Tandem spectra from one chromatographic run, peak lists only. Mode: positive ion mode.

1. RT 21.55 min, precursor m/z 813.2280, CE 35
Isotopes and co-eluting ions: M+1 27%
666.6913 (12), 667.5278 (23), 668.4593 (8), 680.5178 (31), 681.2597 (35), 681.9395 (53), 683.0723 (9), 723.1996 (6), 724.1657 (12), 724.9423 (13), 728.5806 (8), 729.3334 (7), 737.4631 (82), 738.3214 (100), 738.9958 (47), 740.0968 (5), 748.3396 (6), 789.7461 (24), 790.4385 (17), 795.2004 (45), 796.4178 (5), 804.0185 (8)

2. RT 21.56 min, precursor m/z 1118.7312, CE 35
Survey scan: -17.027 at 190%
556.2460 (27), 597.4203 (11), 648.2501 (6), 663.1348 (21), 664.2099 (13), 757.1415 (20), 783.2982 (13), 794.3129 (21), 830.0806 (18), 830.7131 (17), 944.4510 (34), 956.3198 (12), 957.6577 (100), 971.6924 (19), 975.5248 (20), 999.5463 (22), 1015.4124 (63), 1073.8168 (44), 1100.2546 (51), 1101.3851 (6)

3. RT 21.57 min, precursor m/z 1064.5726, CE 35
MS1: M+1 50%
1046.4617 (100)

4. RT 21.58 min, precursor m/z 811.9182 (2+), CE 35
666.7498 (13), 680.6269 (54), 681.4547 (11), 723.2286 (13), 728.2817 (4), 736.6965 (33), 737.4388 (100), 788.9689 (25), 793.6779 (6), 794.4089 (12), 1066.6548 (6), 1067.6323 (5), 1164.4825 (7), 1165.5607 (14), 1166.5082 (12), 1167.4489 (5), 1222.5586 (6), 1223.5382 (8)

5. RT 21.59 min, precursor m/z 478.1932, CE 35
165.1149 (4), 180.1528 (6), 195.1151 (100)

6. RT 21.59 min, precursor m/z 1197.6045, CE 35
648.3040 (12), 741.4226 (10), 747.2923 (14), 767.9898 (15), 810.5157 (18), 887.4358 (43), 913.7556 (9), 1012.8081 (22), 1033.7278 (22), 1035.6199 (33), 1045.5125 (48), 1059.4463 (10), 1106.2732 (17), 1149.1621 (100), 1179.6062 (50)

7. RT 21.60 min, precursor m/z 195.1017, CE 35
135.0528 (4), 138.1283 (10), 150.0636 (5), 163.0905 (7), 164.0451 (12), 165.0201 (10), 180.0521 (100)

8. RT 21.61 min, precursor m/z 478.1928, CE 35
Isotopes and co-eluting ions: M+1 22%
165.1658 (5), 180.1429 (6), 195.0937 (100)

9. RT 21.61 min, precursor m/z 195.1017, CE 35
138.1629 (8), 150.0918 (4), 163.0799 (7), 164.0633 (10), 165.0663 (9), 180.1508 (100)

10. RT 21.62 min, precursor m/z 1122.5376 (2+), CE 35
444.4585 (19), 606.2311 (11), 666.0970 (16), 778.0670 (22), 804.3586 (13), 877.9421 (33), 879.0618 (23), 885.2491 (71), 889.8876 (20), 974.5817 (7), 989.9467 (100), 991.1663 (15), 1008.0315 (8), 1032.1837 (14), 1041.0547 (16), 1047.5889 (40), 1048.5547 (66), 1062.3889 (64), 1065.7778 (13), 1099.1067 (9), 1419.7531 (11), 1722.5745 (14)

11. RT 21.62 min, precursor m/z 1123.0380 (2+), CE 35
504.3812 (6), 804.4410 (8), 885.3309 (17), 994.6445 (7), 1032.3522 (6), 1037.5631 (5), 1047.3260 (8), 1065.5786 (100), 1083.3309 (5), 1095.6661 (4), 1105.5863 (22), 1722.4882 (8)

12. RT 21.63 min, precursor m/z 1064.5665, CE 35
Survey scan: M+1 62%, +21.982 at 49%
1046.4753 (100)

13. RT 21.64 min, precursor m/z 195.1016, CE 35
135.1751 (5), 138.0685 (7), 163.0868 (6), 164.0859 (10), 165.1609 (8), 180.0628 (100)

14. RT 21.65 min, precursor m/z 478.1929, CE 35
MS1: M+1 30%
165.0827 (5), 180.0236 (5), 195.1072 (100)

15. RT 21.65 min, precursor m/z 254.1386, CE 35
122.0947 (7), 124.1644 (13), 135.0662 (8), 176.1421 (7), 177.9346 (9), 181.1549 (12), 190.1359 (21), 194.2018 (13), 195.1451 (25), 197.9795 (13), 208.1162 (38), 209.1944 (99), 212.7886 (48), 219.1313 (18), 226.2269 (26), 230.8773 (16), 234.0943 (9), 236.1581 (100), 237.1191 (81), 237.9841 (11), 238.9392 (9), 244.8304 (31)

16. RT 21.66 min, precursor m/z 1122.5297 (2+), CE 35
426.5126 (10), 444.3785 (16), 666.3745 (12), 778.0568 (12), 804.1700 (25), 876.3860 (8), 878.0782 (58), 879.0977 (10), 885.3215 (45), 890.1549 (20), 969.8790 (10), 989.9722 (100), 991.0193 (18), 1032.4189 (17), 1047.8278 (12), 1048.4856 (21), 1062.5100 (61), 1065.6047 (30), 1066.2639 (15), 1104.6602 (13), 1105.7188 (27), 1722.6130 (12)

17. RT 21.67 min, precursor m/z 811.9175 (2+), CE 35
666.6522 (21), 680.1910 (29), 680.8032 (36), 681.4647 (12), 722.7692 (5), 723.4738 (13), 728.1557 (8), 736.6583 (37), 737.3246 (100), 737.9715 (33), 788.9477 (33), 794.0799 (13), 802.5643 (7), 1065.3446 (4), 1066.5303 (7), 1067.4197 (6), 1164.6881 (6), 1165.5559 (15), 1166.5660 (17), 1167.5383 (6), 1222.5332 (6), 1223.5103 (10)

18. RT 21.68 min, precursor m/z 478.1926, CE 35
165.1653 (5), 180.0843 (6), 195.1227 (100)

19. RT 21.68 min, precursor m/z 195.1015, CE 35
138.0598 (14), 150.0473 (4), 163.0910 (7), 164.1104 (9), 165.1321 (10), 180.2116 (100)

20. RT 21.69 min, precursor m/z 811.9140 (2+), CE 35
666.0895 (8), 666.8358 (9), 680.2606 (31), 680.9704 (51), 722.9261 (9), 723.5899 (14), 728.1459 (5), 728.8632 (5), 736.6855 (37), 737.3376 (100), 738.0473 (23), 788.9547 (26), 794.1810 (17), 802.4781 (6), 1066.4707 (5), 1067.4897 (6), 1164.5170 (8), 1165.4800 (14), 1166.4902 (16), 1167.6064 (5), 1222.6042 (6), 1223.5817 (8)

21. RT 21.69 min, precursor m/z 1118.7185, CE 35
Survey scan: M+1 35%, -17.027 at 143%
606.5330 (12), 635.1251 (40), 956.5261 (28), 1028.4700 (19), 1083.7351 (28), 1086.3152 (55), 1100.4125 (100)

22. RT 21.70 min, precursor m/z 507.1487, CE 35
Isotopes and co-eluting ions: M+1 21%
163.1543 (24), 171.0840 (5), 195.0466 (20), 196.2067 (26), 226.9993 (6), 269.2540 (5), 299.0988 (8), 325.0421 (9), 327.3282 (11), 341.3304 (14), 345.0120 (8), 368.4512 (6), 376.2943 (9), 435.2358 (12), 446.7937 (9), 452.6724 (10), 453.2776 (5), 467.0241 (17), 470.9782 (15), 475.8277 (6), 488.4529 (16), 489.2832 (100)

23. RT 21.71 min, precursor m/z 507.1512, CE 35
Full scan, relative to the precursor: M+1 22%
162.9914 (33), 165.2003 (9), 195.1333 (25), 196.2328 (15), 207.2602 (13), 219.1183 (12), 259.2328 (9), 324.9241 (37), 342.0474 (13), 351.2039 (8), 368.2509 (8), 406.2780 (13), 414.3001 (9), 445.2568 (9), 453.2238 (24), 470.3056 (16), 471.1652 (22), 473.3629 (8), 475.9920 (11), 487.3522 (20), 489.4318 (100), 497.8091 (17)

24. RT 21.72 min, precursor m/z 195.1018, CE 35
135.0918 (5), 138.0347 (52), 163.0727 (9), 164.0850 (10), 165.1413 (10), 180.0436 (100)

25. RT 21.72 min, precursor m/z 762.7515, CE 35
536.8351 (4), 623.1082 (29), 635.4057 (5), 641.0063 (6), 647.2527 (10), 701.1719 (13), 704.6045 (13), 717.3254 (40), 729.9995 (38), 730.7839 (32), 732.2525 (5), 732.8655 (24), 734.3898 (60), 736.2509 (83), 739.7534 (100), 740.6265 (7), 744.1369 (13), 748.1870 (5), 749.8610 (6)

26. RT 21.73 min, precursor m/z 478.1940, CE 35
180.2144 (6), 195.1355 (100), 349.2975 (9), 442.1189 (5), 460.2494 (13)

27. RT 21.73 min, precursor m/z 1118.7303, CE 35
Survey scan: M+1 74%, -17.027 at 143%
459.0882 (28), 478.0550 (22), 493.2058 (32), 612.2024 (23), 875.7084 (37), 888.2544 (100), 891.6624 (50), 1015.4762 (34), 1028.6459 (12), 1042.3552 (32), 1096.7217 (13), 1099.9330 (53), 1100.5475 (34)

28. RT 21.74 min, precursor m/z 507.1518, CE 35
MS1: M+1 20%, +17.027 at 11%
163.1293 (43), 235.2322 (9), 247.1842 (12), 283.2463 (15), 303.1555 (11), 303.9396 (14), 307.3408 (12), 315.3926 (9), 323.9591 (12), 325.0677 (27), 326.7994 (20), 345.3259 (19), 350.1743 (9), 361.4051 (9), 368.2877 (16), 416.1495 (14), 416.9626 (22), 433.8070 (9), 471.3744 (27), 475.0033 (10), 488.1656 (39), 489.1486 (100)

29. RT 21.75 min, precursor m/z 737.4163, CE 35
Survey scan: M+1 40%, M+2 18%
235.2675 (8), 236.2140 (71), 250.2331 (6), 307.2302 (100), 485.2588 (31), 502.3528 (52), 541.4011 (14), 559.3293 (54), 719.4799 (25), 720.3433 (44)

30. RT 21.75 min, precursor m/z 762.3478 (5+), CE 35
734.0539 (7), 736.2437 (8), 739.7485 (13), 884.8342 (6), 887.3140 (7), 891.8920 (6), 896.1177 (22), 899.0154 (11), 899.8401 (9), 911.3362 (6), 912.8452 (7), 915.2673 (9), 917.3250 (16), 919.5242 (7), 920.1833 (42), 923.8889 (16), 924.5140 (100), 927.2485 (9), 1160.0634 (6), 1160.7734 (13), 1194.3085 (12), 1197.4954 (6)

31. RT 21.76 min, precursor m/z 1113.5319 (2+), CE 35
444.3344 (11), 504.2382 (19), 606.2843 (22), 666.2706 (34), 744.2988 (8), 774.4646 (32), 804.2623 (54), 804.8911 (10), 855.3682 (22), 884.9357 (12), 885.6019 (100), 942.3838 (9), 966.5986 (14), 1032.2877 (27), 1032.9810 (8), 1044.4568 (20), 1047.3091 (31), 1083.3359 (12), 1266.3309 (17), 1560.3539 (40), 1607.6166 (8), 1722.4426 (29)

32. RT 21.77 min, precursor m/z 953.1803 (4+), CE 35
891.5996 (4), 915.5063 (12), 917.2584 (11), 919.8865 (28), 923.7718 (8), 924.4117 (57), 1151.1725 (4), 1156.8927 (7), 1160.1769 (5), 1160.9661 (7), 1176.9707 (5), 1183.0743 (5), 1184.2733 (4), 1188.6370 (13), 1193.6808 (11), 1194.4468 (41), 1198.8990 (20), 1220.2866 (4), 1226.1498 (35), 1231.6481 (76), 1232.2949 (100), 1235.6460 (8)

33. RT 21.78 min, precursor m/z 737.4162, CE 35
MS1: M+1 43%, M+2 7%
236.1684 (73), 250.2482 (5), 307.2234 (100), 485.1749 (24), 502.4114 (51), 541.4321 (13), 559.3600 (41), 719.3276 (21), 720.3758 (39)

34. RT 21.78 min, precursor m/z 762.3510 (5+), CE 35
734.1293 (18), 739.8596 (13), 863.5029 (7), 891.6517 (14), 895.7567 (19), 896.5833 (9), 899.4165 (19), 900.1580 (5), 912.6473 (10), 915.2182 (6), 915.8511 (9), 917.3364 (15), 920.0120 (47), 924.0352 (45), 924.6355 (100), 927.2191 (18), 1150.8148 (6), 1160.3130 (20), 1161.1333 (6), 1188.7203 (11), 1194.4327 (21), 1197.6622 (7)

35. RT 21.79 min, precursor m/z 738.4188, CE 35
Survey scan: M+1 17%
235.2221 (12), 236.2317 (98), 237.1865 (39), 250.2130 (10), 251.3145 (4), 307.2206 (100), 308.2275 (69), 485.3179 (18), 486.3510 (28), 502.3828 (31), 503.4266 (54), 541.3279 (11), 542.3180 (18), 559.3610 (29), 560.3876 (49), 719.5723 (5), 720.4122 (35), 721.4383 (67)

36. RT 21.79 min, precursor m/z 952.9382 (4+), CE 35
896.2348 (6), 913.1516 (4), 915.3569 (6), 917.3952 (8), 919.8295 (18), 924.2936 (47), 1156.6296 (5), 1160.5261 (7), 1188.9017 (8), 1194.2930 (33), 1199.3391 (10), 1225.5964 (6), 1226.2429 (20), 1232.0643 (100)

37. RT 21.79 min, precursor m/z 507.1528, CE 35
229.1289 (15), 233.2542 (39), 261.2242 (43), 303.2401 (20), 306.0506 (39), 311.1738 (23), 313.1206 (18), 314.0706 (15), 332.2572 (16), 345.2035 (26), 387.1088 (24), 392.1405 (22), 402.9345 (43), 435.4305 (16), 453.2006 (26), 462.8958 (17), 470.6657 (25), 471.3186 (91), 479.3634 (16), 488.7431 (93), 489.3517 (100), 498.2037 (52)

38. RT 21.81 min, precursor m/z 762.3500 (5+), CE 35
734.0689 (9), 739.8181 (16), 870.9845 (5), 891.6422 (16), 896.0886 (26), 899.7107 (19), 911.2385 (8), 913.3291 (8), 915.4031 (17), 916.5356 (6), 917.4633 (9), 920.0030 (57), 920.9705 (6), 923.9509 (39), 924.6404 (100), 925.5718 (5), 927.5676 (20), 1154.6743 (10), 1160.7543 (17), 1188.3052 (8), 1194.3179 (22), 1198.0684 (6)

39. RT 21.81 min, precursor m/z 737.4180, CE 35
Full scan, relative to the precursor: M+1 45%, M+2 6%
235.1855 (7), 236.2233 (76), 250.1807 (4), 307.1973 (100), 485.2020 (29), 502.3148 (41), 541.3279 (15), 559.2601 (43), 719.3898 (16), 720.3842 (43)

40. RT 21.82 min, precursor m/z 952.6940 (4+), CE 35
912.9616 (6), 915.6146 (8), 917.5689 (15), 919.9823 (39), 924.2482 (56), 1150.9183 (5), 1155.0487 (5), 1156.5576 (5), 1160.5293 (9), 1183.4939 (7), 1188.1332 (6), 1188.9956 (10), 1193.7112 (16), 1194.4607 (37), 1199.0588 (18), 1220.5063 (6), 1226.1348 (35), 1226.9205 (5), 1231.6875 (100), 1232.3474 (93), 1233.0464 (6), 1236.1028 (6)

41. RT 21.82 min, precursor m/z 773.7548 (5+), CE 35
741.8794 (5), 743.7942 (7), 747.4019 (21), 891.7500 (5), 895.9490 (6), 905.6065 (9), 920.3376 (5), 921.3976 (5), 924.7123 (100), 925.7424 (5), 927.1375 (12), 929.7272 (29), 930.7725 (6), 933.9401 (99), 938.5090 (49), 1156.5830 (4), 1194.1998 (18), 1207.1110 (4)

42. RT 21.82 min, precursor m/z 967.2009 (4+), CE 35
922.8277 (4), 924.7770 (5), 929.7332 (11), 931.7648 (6), 934.0641 (34), 938.5664 (27), 1188.8018 (4), 1193.5686 (4), 1194.5146 (15), 1198.7378 (8), 1207.5576 (11), 1213.4030 (31), 1232.2614 (12), 1233.0225 (24), 1245.1318 (19), 1251.0193 (100)

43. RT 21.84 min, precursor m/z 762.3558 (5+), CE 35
733.9006 (6), 736.2249 (5), 739.7431 (7), 889.3216 (4), 891.7087 (8), 895.6016 (8), 896.3937 (15), 899.6074 (8), 912.9505 (6), 915.7148 (12), 917.4482 (10), 919.7510 (26), 920.3672 (19), 924.4012 (100), 927.1476 (14), 1154.8359 (5), 1160.7041 (16), 1183.1421 (5), 1188.1646 (6), 1194.2344 (13)

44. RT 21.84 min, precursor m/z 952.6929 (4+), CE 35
913.1852 (10), 915.5673 (13), 917.3857 (13), 919.6769 (11), 920.2822 (10), 924.2731 (49), 1156.3772 (5), 1160.2133 (7), 1160.9565 (7), 1182.5642 (4), 1188.8649 (10), 1194.0314 (24), 1194.7177 (17), 1199.0327 (16), 1220.3699 (9), 1226.0381 (30), 1226.9781 (4), 1231.6384 (62), 1232.2656 (100)

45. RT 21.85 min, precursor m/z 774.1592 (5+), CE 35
744.0524 (8), 747.4808 (11), 895.9755 (8), 905.5022 (8), 906.1663 (5), 910.0433 (5), 920.3223 (6), 924.7490 (100), 925.5257 (6), 926.7922 (7), 929.7632 (26), 933.9752 (89), 938.5025 (37), 1194.1868 (10)

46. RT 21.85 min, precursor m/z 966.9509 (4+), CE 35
910.1517 (4), 927.2242 (5), 929.7946 (14), 934.1696 (32), 938.5920 (32), 1160.2971 (4), 1175.3213 (5), 1194.4834 (15), 1198.6006 (5), 1199.2596 (6), 1201.8082 (6), 1207.1620 (5), 1207.8082 (6), 1213.1261 (24), 1213.7563 (12), 1232.5607 (32), 1233.2887 (6), 1238.9094 (5), 1244.9473 (18), 1245.6899 (16), 1250.4200 (17), 1251.1172 (100)

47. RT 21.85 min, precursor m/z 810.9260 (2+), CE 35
666.1480 (14), 679.8226 (29), 680.5324 (24), 722.3739 (7), 723.0598 (8), 736.5670 (100), 737.4354 (6), 788.0490 (15), 793.0661 (9), 1065.4402 (7), 1164.5500 (17), 1165.4868 (10), 1221.5466 (7), 1222.5190 (4)

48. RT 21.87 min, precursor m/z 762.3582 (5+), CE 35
734.2247 (16), 739.7980 (21), 868.0591 (11), 891.6473 (19), 895.6265 (29), 896.2614 (29), 899.2868 (23), 900.0127 (18), 908.2625 (8), 915.7910 (27), 916.9194 (10), 917.5637 (16), 919.9796 (78), 924.1658 (100), 924.7718 (78), 927.1127 (27), 1151.1360 (9), 1160.5129 (27), 1161.1210 (16), 1188.6689 (10), 1193.8585 (8), 1194.4786 (18)

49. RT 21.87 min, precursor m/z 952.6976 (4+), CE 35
912.6663 (5), 915.3458 (7), 917.3298 (11), 919.7445 (24), 924.3511 (45), 1160.6456 (13), 1182.7373 (4), 1188.8699 (12), 1194.1652 (29), 1194.7959 (11), 1198.7797 (13), 1199.4283 (5), 1220.4919 (7), 1225.9353 (11), 1226.5911 (12), 1231.6761 (70), 1232.3660 (100), 1235.6666 (5)

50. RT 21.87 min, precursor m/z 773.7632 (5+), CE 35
747.3671 (12), 895.7385 (9), 899.4445 (4), 905.7520 (10), 910.1525 (5), 924.7863 (100), 926.8183 (10), 929.7073 (22), 934.0688 (81), 938.4940 (29), 939.3770 (5), 1194.2393 (13)

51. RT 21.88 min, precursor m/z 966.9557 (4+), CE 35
925.2679 (12), 927.1718 (11), 929.7675 (22), 931.6465 (20), 934.0718 (60), 938.5751 (80), 1160.3030 (9), 1188.8652 (11), 1194.1068 (41), 1198.8066 (17), 1199.5393 (8), 1201.8381 (18), 1207.7856 (15), 1212.9971 (19), 1213.6823 (45), 1227.0088 (8), 1232.5698 (55), 1233.4105 (16), 1239.4988 (18), 1245.1326 (40), 1250.7094 (96), 1251.3494 (100)

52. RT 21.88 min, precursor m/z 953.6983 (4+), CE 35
911.4882 (4), 913.0408 (4), 915.6454 (13), 917.4913 (5), 919.9448 (19), 920.7154 (7), 924.5833 (35), 925.3377 (5), 1156.7050 (4), 1160.7191 (6), 1183.2579 (4), 1193.0063 (6), 1194.3345 (27), 1195.2699 (8), 1198.4263 (5), 1199.1970 (4), 1222.5367 (4), 1226.1494 (19), 1226.9200 (4), 1232.1814 (100), 1233.1201 (16)

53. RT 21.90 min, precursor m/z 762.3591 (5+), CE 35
734.0157 (10), 739.7426 (6), 887.2606 (6), 891.8152 (8), 895.5545 (6), 896.1743 (14), 899.6617 (14), 912.7796 (9), 915.6816 (11), 917.2400 (9), 920.0095 (35), 924.3913 (100), 926.9429 (9), 1156.4519 (5), 1160.0469 (8), 1160.9521 (12), 1194.0439 (8), 1197.6775 (7)

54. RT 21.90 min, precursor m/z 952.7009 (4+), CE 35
913.3995 (5), 915.2299 (12), 917.5037 (13), 919.8844 (30), 920.6187 (6), 924.2718 (74), 1157.0681 (5), 1160.7402 (13), 1180.0784 (5), 1188.1964 (5), 1188.8828 (15), 1193.6224 (11), 1194.4298 (36), 1198.1959 (6), 1199.1023 (18), 1222.9496 (5), 1226.0050 (21), 1226.6575 (12), 1231.6672 (73), 1232.3002 (100), 1233.0986 (5), 1235.4353 (5)

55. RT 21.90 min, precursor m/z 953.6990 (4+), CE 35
892.3903 (4), 896.1982 (8), 915.7730 (13), 917.3006 (9), 919.9476 (31), 924.2746 (29), 924.9501 (14), 1160.7570 (11), 1179.8018 (5), 1183.4075 (4), 1188.8145 (11), 1194.4568 (38), 1195.5283 (5), 1197.8398 (4), 1198.8336 (5), 1199.5627 (8), 1220.7102 (4), 1225.7235 (6), 1226.4230 (13), 1227.2550 (6), 1232.1111 (100), 1233.0217 (28)

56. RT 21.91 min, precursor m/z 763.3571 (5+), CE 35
733.9954 (10), 736.3907 (13), 887.5178 (8), 892.0698 (13), 895.7751 (14), 896.5439 (22), 899.4442 (9), 913.3712 (9), 915.4775 (14), 916.2530 (10), 917.1590 (8), 917.9770 (9), 920.0791 (54), 920.9539 (18), 923.1225 (7), 924.0545 (25), 924.8510 (100), 927.5832 (24), 1160.8490 (12), 1188.5491 (7), 1194.2869 (13), 1195.2216 (10)

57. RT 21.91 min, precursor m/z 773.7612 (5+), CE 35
743.8813 (4), 747.4564 (21), 751.1780 (5), 887.2172 (4), 891.5012 (6), 899.5507 (6), 905.7534 (9), 910.1790 (7), 920.5219 (4), 922.8643 (5), 924.7776 (100), 927.1375 (6), 929.6123 (34), 933.9846 (97), 937.7061 (4), 938.5208 (46), 941.2414 (5), 1193.9111 (13), 1202.0383 (4)

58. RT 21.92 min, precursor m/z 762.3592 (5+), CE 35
734.0613 (15), 739.9849 (23), 891.6426 (15), 895.8604 (28), 896.5821 (15), 899.3420 (26), 899.9600 (15), 915.5209 (25), 916.2478 (13), 917.6636 (22), 919.6382 (44), 920.5063 (49), 924.1495 (100), 924.7711 (86), 927.0173 (28), 1160.1494 (16), 1160.8490 (19), 1161.4839 (10), 1182.7371 (14), 1194.3743 (22), 1197.1248 (15), 1198.0593 (12)

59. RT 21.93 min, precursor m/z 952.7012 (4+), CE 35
895.9599 (5), 908.6859 (4), 915.4817 (6), 917.3456 (9), 919.9321 (27), 924.2986 (46), 1156.1448 (4), 1160.7119 (5), 1194.1426 (23), 1194.8333 (8), 1198.8616 (9), 1221.8564 (6), 1225.8130 (12), 1226.5349 (16), 1231.5129 (16), 1232.1838 (100), 1233.0237 (8), 1235.9268 (5)

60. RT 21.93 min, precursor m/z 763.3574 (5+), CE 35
734.3221 (7), 739.8565 (7), 891.5380 (9), 892.2237 (6), 896.1077 (18), 899.1494 (6), 899.8259 (18), 915.6684 (13), 917.3123 (16), 920.1040 (48), 920.9556 (10), 923.9819 (10), 924.6614 (100), 925.6161 (6), 927.3308 (12), 928.1458 (6), 1155.4703 (5), 1160.3639 (7), 1161.0403 (17), 1194.2074 (13), 1194.8389 (5), 1197.9797 (9)

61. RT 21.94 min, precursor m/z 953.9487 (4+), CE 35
916.1216 (9), 917.6830 (14), 920.3610 (29), 924.6493 (58), 1155.1649 (4), 1156.7346 (5), 1161.0881 (10), 1188.8896 (8), 1194.6876 (39), 1195.6667 (5), 1199.3806 (18), 1220.9152 (4), 1222.9603 (5), 1226.5430 (14), 1227.3873 (11), 1232.0986 (62), 1232.7593 (100), 1236.7928 (5)

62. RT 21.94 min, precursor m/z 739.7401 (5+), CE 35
713.5928 (5), 717.0291 (7), 863.3591 (4), 867.7101 (15), 889.0266 (5), 891.2827 (4), 891.9183 (19), 896.0507 (100)

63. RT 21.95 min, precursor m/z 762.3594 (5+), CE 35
730.5115 (6), 736.2004 (10), 739.5165 (4), 889.1456 (6), 891.6409 (13), 896.2031 (18), 899.3230 (7), 899.9968 (9), 913.0413 (11), 915.7180 (16), 917.2122 (15), 920.0452 (34), 924.3806 (100), 925.4608 (8), 927.3122 (8), 927.9743 (4), 1151.0537 (5), 1154.8148 (7), 1156.7079 (4), 1160.7478 (13), 1194.1189 (10), 1197.6299 (10)

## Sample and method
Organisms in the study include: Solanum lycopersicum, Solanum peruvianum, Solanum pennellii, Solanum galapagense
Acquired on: LTQ-FT (Thermo Fisher Scientific)
This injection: organism: Solanum peruvianum; cultivar: LA0372; tissue: fruit
Data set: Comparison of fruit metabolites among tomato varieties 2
